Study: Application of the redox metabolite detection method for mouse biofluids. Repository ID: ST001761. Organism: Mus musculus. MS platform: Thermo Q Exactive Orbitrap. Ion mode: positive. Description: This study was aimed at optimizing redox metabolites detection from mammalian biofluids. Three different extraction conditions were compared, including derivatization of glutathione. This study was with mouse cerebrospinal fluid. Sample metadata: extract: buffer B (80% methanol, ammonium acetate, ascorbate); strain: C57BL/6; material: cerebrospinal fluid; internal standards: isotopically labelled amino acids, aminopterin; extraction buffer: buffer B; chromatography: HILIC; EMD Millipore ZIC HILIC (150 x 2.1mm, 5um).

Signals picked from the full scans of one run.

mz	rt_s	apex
221.074	1080	1.7e4
99.055	1080	1.7e4
257.967	1081	6.2e4
346.981	1081	3.1e4
230.175	1081	2.5e4
550.217	1081	1.7e4
159.100	1081	1.7e4
251.978	1083	2.5e4
203.143	1083	2.4e4
227.200	1083	2.0e4
121.101	1083	1.9e4
154.097	1083	1.8e4
292.908	1083	1.7e4
125.038	1084	4.5e4
115.112	1084	2.1e4
277.957	1084	1.8e4
457.157	1086	3.2e4
230.139	1086	2.1e4
98.984	1088	4.4e4
100.039	1088	2.5e4
88.112	1088	2.2e4
195.088	1088	2.0e4
217.107	1088	2.0e4
154.123	1088	1.9e4
101.107	1088	1.7e4
415.917	1088	1.6e4
284.149	1088	1.6e4
139.018	1089	8.2e4
139.050	1089	5.1e4
154.086	1089	3.1e4
155.990	1089	2.2e4
244.933	1089	2.1e4
189.148	1089	1.9e4
173.153	1089	1.7e4
169.170	1091	2.2e4
137.046	1091	2.0e4
298.922	1091	1.9e4
160.120	1091	1.6e4
184.133	1091	1.6e4
177.112	1092	2.1e4
